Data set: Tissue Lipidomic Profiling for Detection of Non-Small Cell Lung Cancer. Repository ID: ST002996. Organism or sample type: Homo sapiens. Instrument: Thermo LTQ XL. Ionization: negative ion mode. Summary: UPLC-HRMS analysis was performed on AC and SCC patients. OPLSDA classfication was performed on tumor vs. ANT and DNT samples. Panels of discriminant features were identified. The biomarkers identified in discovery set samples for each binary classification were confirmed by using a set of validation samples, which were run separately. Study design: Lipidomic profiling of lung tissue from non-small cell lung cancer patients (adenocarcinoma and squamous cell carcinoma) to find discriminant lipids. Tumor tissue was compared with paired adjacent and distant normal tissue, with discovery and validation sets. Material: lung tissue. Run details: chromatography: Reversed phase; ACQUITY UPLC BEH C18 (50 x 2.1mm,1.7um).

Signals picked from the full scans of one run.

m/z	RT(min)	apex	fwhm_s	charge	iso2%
906.5346	0.83	1.7e5	9	-	-
612.3298	0.83	1.6e5	7	-	-
267.1959	0.83	1.6e5	9	-	-
546.2833	0.83	1.3e5	9	-	-
723.3899	0.83	8.7e4	13	-	-
584.2382	0.87	5.4e5	7	1	-
1001.5627	0.87	4.2e5	7	-	-
557.2878	0.87	3.9e5	11	-	-
401.1414	0.87	3.3e5	9	-	-
303.2324	0.87	2.7e5	11	-	-
403.1385	0.87	2.3e5	9	-	-
486.3429	0.87	2.0e5	7	-	-
533.2881	0.87	1.9e5	11	-	-
168.0417	0.87	1.8e5	20	-	-
345.2428	0.87	1.6e5	11	-	-
662.3311	0.87	1.5e5	22	-	-
647.3189	0.87	1.5e5	8	-	-
767.3608	0.87	1.3e5	13	-	-
164.0087	0.87	1.0e5	13	-	-
504.2727	0.90	3.3e5	7	-	-
778.9414	0.90	2.8e5	7	-	-
421.2953	0.90	2.7e5	11	-	-
766.4137	0.90	2.6e5	19	-	-
751.3658	0.90	2.3e5	27	-	-
347.2584	0.90	2.3e5	9	-	-
632.3181	0.90	2.2e5	22	-	-
582.3197	0.90	2.2e5	9	-	-
169.0142	0.90	1.6e5	25	-	-
337.2381	0.90	1.5e5	17	-	-
808.4255	0.90	1.2e5	11	-	-
362.2364	0.94	4.2e5	9	-	-
711.3353	0.94	3.1e5	12	1	-
496.2670	0.94	3.1e5	9	-	-
559.3034	0.94	2.9e5	9	-	-
669.3243	0.94	2.5e5	12	-	-
776.3992	0.94	2.3e5	32	-	-
718.3573	0.94	2.0e5	20	-	-
833.4802	0.94	1.9e5	19	-	-
477.2453	0.94	1.7e5	9	-	-
606.3042	0.94	1.6e5	19	-	-
243.1957	0.94	1.5e5	7	-	-
904.4471	0.94	1.3e5	21	-	-
730.3567	0.94	1.2e5	21	-	-
650.3339	0.94	1.2e5	10	-	-
908.4761	0.94	1.1e5	19	-	-
607.3243	0.97	4.7e5	12	-	-
734.3877	0.97	4.0e5	25	-	-
712.4045	0.97	3.9e5	10	-	-
593.3081	0.97	3.4e5	12	1	-
690.3617	0.97	3.3e5	26	-	-
646.3350	0.97	3.3e5	14	-	-
702.3612	0.97	3.3e5	32	-	-
748.4032	0.97	3.2e5	28	-	-
564.2940	0.97	3.1e5	12	-	-
710.3871	0.97	3.1e5	15	-	-
388.2519	0.97	3.0e5	10	-	-
806.4449	0.97	2.9e5	14	-	-
888.4501	0.97	2.9e5	16	-	-
732.3719	0.97	2.8e5	21	-	-
792.4295	0.97	2.5e5	23	-	-
623.3182	0.97	2.5e5	16	-	-
347.1706	0.97	2.5e5	7	-	-
620.3193	0.97	2.4e5	14	-	-
780.4298	0.97	2.1e5	28	-	-
144.1015	0.97	1.9e5	14	-	-
676.3465	0.97	1.9e5	26	-	-
649.3337	0.97	1.7e5	9	-	-
737.3504	0.97	1.7e5	14	-	-
706.3574	0.97	1.7e5	24	-	-
754.4152	0.97	1.6e5	16	-	-
762.3842	0.97	1.4e5	19	-	-
581.3084	0.97	1.3e5	10	-	-
864.4516	0.97	1.3e5	23	-	-
748.3683	0.97	1.3e5	22	-	-
908.5487	0.97	1.3e5	11	-	-
700.3463	0.97	9.8e4	16	-	-
634.3355	0.99	6.1e5	16	1	-
695.3399	0.99	6.0e5	14	1	-
704.3771	0.99	5.9e5	29	-	-
760.4031	0.99	3.6e5	31	1	-
444.3322	0.99	3.6e5	12	-	-
750.4181	0.99	3.4e5	29	-	-
788.4339	0.99	2.9e5	29	-	-
720.3722	0.99	2.8e5	25	-	-
158.9771	0.99	2.5e5	26	-	-
658.3354	0.99	2.4e5	21	-	-
708.3728	0.99	1.9e5	14	-	-
906.4612	0.99	1.9e5	19	-	-
786.4172	0.99	1.9e5	28	-	-
195.0398	0.99	1.9e5	36	-	-
778.4143	0.99	1.8e5	34	-	-
792.3946	0.99	1.4e5	16	-	-
834.4396	0.99	1.0e5	14	-	-
662.3667	1.03	6.2e5	19	1	-
762.4189	1.03	5.8e5	31	1	-
716.3764	1.03	5.1e5	23	1	-
692.3780	1.03	4.9e5	15	1	-
630.3407	1.03	4.6e5	21	1	-
480.3091	1.03	4.6e5	11	-	-
678.3617	1.03	4.5e5	24	-	-
281.2477	1.03	4.4e5	15	-	-
425.2569	1.03	4.2e5	11	-	-
736.4036	1.03	4.0e5	25	-	-
351.2533	1.03	3.8e5	11	-	-
590.3096	1.03	3.5e5	17	1	-
450.2616	1.03	3.3e5	19	-	-
470.3476	1.03	3.3e5	9	-	-
872.4554	1.03	3.1e5	31	-	-
890.4666	1.03	2.7e5	25	-	-
825.4014	1.03	2.2e5	10	-	-
857.4674	1.03	2.0e5	25	-	-
339.2532	1.03	1.9e5	17	-	-
870.4383	1.03	1.8e5	21	-	-
469.2826	1.03	1.8e5	8	-	-
628.3238	1.03	1.6e5	15	-	-
283.2270	1.03	1.5e5	14	-	-
733.4130	1.03	1.4e5	16	-	-
653.3655	1.03	1.4e5	8	-	-
914.4678	1.03	1.3e5	19	-	-
635.3171	1.03	1.0e5	14	-	-
566.3103	1.06	4.4e5	11	-	-
674.3668	1.06	4.3e5	43	1	-
660.3513	1.06	4.2e5	23	1	-
604.3246	1.06	4.2e5	21	1	-
651.3703	1.06	4.1e5	12	-	-
616.3247	1.06	3.8e5	17	1	-
548.2984	1.06	3.8e5	13	-	-
391.2245	1.06	3.4e5	10	-	-
776.4348	1.06	3.0e5	49	-	-
656.3782	1.06	2.9e5	10	-	-
752.3988	1.06	2.6e5	21	-	-
758.3867	1.06	2.5e5	28	-	-
568.3246	1.06	2.3e5	10	-	-
584.3556	1.06	1.8e5	10	-	-
898.4720	1.06	1.8e5	23	-	-
643.3427	1.06	1.7e5	19	-	-
766.4492	1.06	1.7e5	24	-	-
917.5008	1.06	1.5e5	19	-	-
585.3035	1.06	1.5e5	10	-	-
756.4051	1.06	1.3e5	19	-	-
806.4092	1.06	1.2e5	16	-	-
556.3029	1.10	5.4e5	19	1	-
574.3144	1.10	4.8e5	12	-	-
595.3440	1.10	3.9e5	17	-	-
771.3915	1.10	3.8e5	12	-	-
722.3877	1.10	3.7e5	28	-	-
578.3093	1.10	3.7e5	17	-	-
682.3944	1.10	3.7e5	21	-	-
764.4345	1.10	3.0e5	31	1	-
821.4075	1.10	2.8e5	12	-	-
736.4389	1.10	2.4e5	23	-	-
916.4819	1.10	2.4e5	28	-	-
610.3354	1.10	2.3e5	23	-	-
778.4499	1.10	2.2e5	32	-	-
889.4671	1.10	2.1e5	19	-	-
750.3849	1.10	2.0e5	33	-	-
645.3588	1.10	2.0e5	12	-	-
893.4884	1.10	1.7e5	17	-	-
800.4330	1.10	1.7e5	24	-	-
802.4490	1.10	1.6e5	33	-	-
670.3327	1.10	1.6e5	19	-	-
796.4612	1.10	1.5e5	10	-	-
688.3471	1.10	1.4e5	21	-	-
736.3701	1.10	1.4e5	23	-	-
897.4711	1.10	1.1e5	11	-	-
666.3618	1.13	4.3e5	24	-	-
647.3751	1.13	3.9e5	16	-	-
580.3247	1.13	3.4e5	17	-	-
769.3766	1.13	3.4e5	14	1	-
694.3570	1.13	2.3e5	24	-	-
790.4136	1.13	2.3e5	25	-	-
696.4081	1.13	2.3e5	26	-	-
761.4426	1.13	1.9e5	7	-	-
684.3485	1.13	1.7e5	23	-	-
680.3430	1.13	1.6e5	29	-	-
257.2114	1.13	1.5e5	7	-	-
435.2506	1.13	1.2e5	12	-	-
798.4160	1.13	1.2e5	11	-	-
734.4241	1.15	4.7e5	37	-	-
592.3602	1.15	4.4e5	15	-	-
724.4036	1.15	3.8e5	23	-	-
532.3029	1.15	3.6e5	13	1	-
536.2981	1.15	3.6e5	12	-	-
703.4017	1.15	3.3e5	16	-	-
696.3720	1.15	3.2e5	14	-	-
612.3294	1.15	2.7e5	15	-	-
835.4235	1.15	2.5e5	12	-	-
663.3884	1.15	2.4e5	14	-	-
746.3875	1.15	2.3e5	25	-	-
586.3133	1.15	2.2e5	12	-	-
921.5143	1.15	1.8e5	21	-	-
683.3744	1.15	1.7e5	14	-	-
712.3789	1.15	1.3e5	13	-	-
652.3474	1.15	1.2e5	25	-	-
763.4578	1.15	1.0e5	15	-	-
562.3145	1.18	5.5e5	19	1	-
558.3187	1.18	4.3e5	13	-	-
504.3087	1.18	4.0e5	13	1	-
610.3683	1.18	3.7e5	22	-	-
132.8663	1.18	3.2e5	40	-	-
772.4003	1.18	2.7e5	31	-	-
749.4424	1.18	2.1e5	22	-	-
685.3888	1.18	1.9e5	9	-	-
936.5081	1.18	1.7e5	14	-	-
809.4061	1.18	1.6e5	7	-	-
411.3112	1.18	1.5e5	9	-	-
627.3481	1.18	1.5e5	12	-	-
847.4598	1.18	1.4e5	11	-	-
520.3030	1.22	5.9e5	15	1	-
698.4269	1.22	5.4e5	13	1	-
437.3625	1.22	4.0e5	9	-	-
638.3290	1.22	3.6e5	11	-	-
497.3476	1.22	3.3e5	13	-	-
892.4829	1.22	3.2e5	26	-	-
835.4936	1.22	2.9e5	19	-	-
724.4388	1.22	2.7e5	25	-	-
938.5233	1.22	2.7e5	19	1	-
668.3540	1.22	1.9e5	16	-	-
794.4454	1.22	1.9e5	28	-	-
685.3548	1.22	1.8e5	12	-	-
818.4436	1.22	1.7e5	25	-	-
757.3759	1.22	1.7e5	13	-	-
765.3813	1.22	1.6e5	11	-	-
899.4874	1.22	1.5e5	19	-	-
134.8930	1.22	1.4e5	17	-	-
187.0963	1.22	1.2e5	16	-	-
624.3879	1.25	6.0e5	12	-	-
552.3303	1.25	3.4e5	16	-	-
554.3451	1.25	3.2e5	9	-	-
741.3803	1.25	3.1e5	19	-	-
409.2719	1.25	2.9e5	7	-	-
822.5182	1.25	2.0e5	13	-	-
779.3965	1.25	1.9e5	13	-	-
841.4708	1.25	1.8e5	26	-	-
962.4925	1.25	1.8e5	19	-	-
538.3144	1.25	1.8e5	12	-	-
134.8634	1.25	1.8e5	40	-	-
904.5197	1.29	5.8e5	26	-	-
850.4710	1.29	5.2e5	19	-	-
923.5344	1.29	3.7e5	19	1	-
920.5137	1.29	3.5e5	32	-	-
723.3693	1.29	3.1e5	21	-	-
664.3468	1.29	3.0e5	33	-	-
740.4354	1.29	2.9e5	17	-	-
1013.5077	1.29	2.2e5	9	-	-
136.9977	1.29	2.1e5	38	-	-
930.4975	1.29	1.5e5	11	-	-
552.3655	1.31	5.5e5	12	1	-
739.3666	1.31	4.5e5	16	-	-
466.2928	1.31	4.2e5	9	-	-
191.0185	1.31	3.8e5	24	-	-
353.2689	1.31	3.6e5	33	-	-
472.3630	1.31	3.1e5	9	-	-
725.3848	1.31	2.8e5	24	-	-
749.3860	1.31	2.3e5	19	-	-
906.5351	1.34	5.9e5	19	-	-
720.4443	1.34	5.7e5	15	1	-
283.2634	1.34	3.8e5	22	-	-
668.3759	1.34	3.6e5	14	-	-
738.4188	1.34	3.1e5	12	-	-
790.4510	1.34	2.7e5	45	-	-
710.4266	1.34	2.4e5	26	-	-
930.5346	1.34	2.2e5	17	-	-
948.5459	1.34	2.0e5	19	-	-
785.4072	1.34	1.2e5	11	-	-
905.5225	1.38	3.2e5	14	-	-
464.3143	1.38	2.0e5	11	-	-
918.4981	1.38	2.0e5	35	-	-
852.5580	1.41	3.7e5	7	-	-
804.4648	1.41	2.2e5	23	-	-
763.4018	1.46	5.7e5	16	1	-
389.2686	1.46	4.5e5	9	-	-
891.4870	1.46	4.1e5	17	-	-
997.5117	1.46	4.1e5	22	-	-
508.3390	1.46	3.7e5	15	-	-
740.3757	1.46	3.3e5	9	-	-
633.3951	1.46	2.3e5	11	-	-
838.4508	1.50	5.9e5	17	-	-
668.3553	1.50	5.9e5	11	1	-
796.4390	1.50	5.9e5	13	1	-
873.4805	1.50	5.3e5	7	-	-
558.3187	1.50	5.1e5	9	-	-
866.4805	1.50	5.0e5	13	-	-
635.3760	1.50	4.8e5	15	-	-
757.4123	1.50	4.7e5	19	1	-
902.5026	1.50	4.2e5	36	-	-
595.3231	1.50	4.0e5	12	-	-
724.3806	1.50	4.0e5	17	-	-
712.3817	1.50	3.9e5	13	-	-
784.4384	1.50	3.9e5	12	1	-
409.2721	1.50	3.8e5	13	-	-
499.3265	1.50	3.8e5	11	-	-
369.3001	1.50	3.8e5	7	-	-
756.4444	1.50	3.4e5	17	-	-
774.4190	1.50	3.3e5	7	-	-
882.4751	1.50	3.3e5	9	-	-
437.2670	1.50	3.2e5	15	-	-
900.4877	1.50	3.1e5	45	-	-
744.4443	1.53	6.4e5	21	1	-
597.3638	1.53	6.2e5	19	-	-
893.4997	1.53	5.9e5	17	1	-
622.4073	1.53	5.7e5	13	-	-
888.4871	1.53	5.5e5	15	-	-
742.3930	1.53	5.2e5	17	1	-
708.3843	1.53	5.2e5	11	-	-
311.1679	1.53	5.2e5	11	-	-
469.3155	1.53	5.2e5	12	-	-
708.4097	1.53	5.1e5	44	-	-
732.4086	1.53	5.1e5	41	-	-
898.5074	1.53	5.1e5	15	-	-
906.4963	1.53	4.9e5	17	-	-
872.4911	1.53	4.9e5	17	-	-
754.4282	1.53	4.6e5	11	-	-
740.4127	1.53	4.5e5	13	-	-
596.3603	1.53	4.5e5	24	-	-
748.4392	1.53	4.5e5	38	-	-
812.4338	1.53	4.5e5	15	-	-
742.4286	1.53	4.5e5	15	-	-
630.3397	1.53	4.4e5	13	-	-
760.4398	1.53	4.2e5	23	-	-
730.3932	1.53	4.1e5	17	-	-
714.4334	1.53	4.0e5	17	-	-
746.4597	1.53	4.0e5	19	-	-
961.4914	1.53	3.9e5	17	-	-
756.4084	1.53	3.9e5	12	-	-
772.4389	1.53	3.8e5	15	-	-
672.3511	1.53	3.6e5	11	-	-
830.4455	1.53	3.6e5	38	-	-
762.4541	1.53	3.6e5	21	-	-
838.4861	1.53	3.6e5	14	-	-
726.4323	1.53	3.6e5	15	-	-
774.4558	1.53	3.5e5	34	-	-
885.5074	1.53	3.5e5	19	-	-
295.2270	1.53	3.3e5	17	-	-
400.2520	1.53	3.3e5	12	-	-
612.3295	1.53	3.0e5	12	-	-
728.3761	1.53	2.4e5	32	-	-
816.5025	1.53	2.3e5	26	-	-
574.3503	1.57	6.4e5	7	-	-
231.9308	1.57	5.9e5	21	-	-
688.4168	1.57	5.9e5	17	-	-
916.5174	1.57	5.8e5	14	1	-
642.3411	1.57	5.7e5	13	-	-
718.4290	1.57	5.6e5	19	1	-
979.5015	1.57	5.4e5	28	1	-
840.5025	1.57	5.2e5	14	-	-
770.4603	1.57	5.1e5	16	1	-
592.3609	1.57	5.1e5	12	-	-
786.4538	1.57	5.1e5	13	-	-
900.5225	1.57	5.0e5	13	1	-
772.4754	1.57	5.0e5	9	-	-
702.4324	1.57	4.9e5	13	-	-
884.4903	1.57	4.9e5	21	-	-
126.9034	1.57	4.8e5	19	-	-
830.4801	1.57	4.4e5	15	1	-
812.4702	1.57	4.2e5	14	-	-
724.4163	1.57	4.2e5	12	-	-
932.5150	1.57	4.1e5	17	-	-
768.4439	1.57	4.1e5	13	-	-
914.5024	1.57	4.1e5	15	-	-
576.3658	1.57	3.9e5	12	-	-
790.5221	1.57	3.9e5	7	-	-
788.4701	1.57	3.8e5	17	-	-
945.4967	1.57	3.7e5	28	-	-
678.4331	1.57	3.6e5	19	-	-
881.4985	1.57	3.6e5	9	-	-
837.5090	1.57	3.4e5	21	-	-
479.3365	1.57	3.4e5	15	-	-
854.4806	1.57	3.4e5	19	-	-
934.5289	1.57	3.1e5	17	-	-
758.4602	1.57	3.0e5	26	-	-
921.4964	1.57	3.0e5	9	-	-
532.3032	1.57	2.7e5	19	-	-
854.4439	1.57	2.6e5	19	-	-
874.5076	1.60	6.3e5	18	-	-
875.4969	1.60	6.1e5	16	-	-
548.3348	1.60	5.6e5	17	-	-
814.4856	1.60	5.6e5	17	-	-
339.2532	1.60	5.5e5	7	-	-
427.2858	1.60	5.3e5	11	-	-
694.4052	1.60	5.2e5	12	1	-
899.5091	1.60	5.2e5	12	-	-
684.4211	1.60	5.0e5	13	-	-
882.5121	1.60	4.9e5	17	-	-
890.5003	1.60	4.8e5	17	-	-
646.4071	1.60	4.7e5	14	-	-
139.0055	1.60	4.1e5	21	-	-
407.3162	1.60	3.7e5	5	-	-
791.4692	1.60	3.5e5	15	-	-
187.9405	1.60	3.5e5	20	-	-
884.5290	1.60	3.4e5	19	-	-
690.4326	1.60	3.2e5	23	-	-
279.2322	1.60	3.1e5	8	-	-
309.1735	1.60	3.0e5	15	-	-
716.4478	1.60	2.7e5	17	-	-
696.4192	1.60	2.3e5	14	-	-
148.9978	1.62	4.6e5	190	-	-
323.2583	1.62	4.1e5	15	-	-
950.5267	1.62	3.3e5	10	-	-
566.3486	1.62	3.2e5	10	-	-
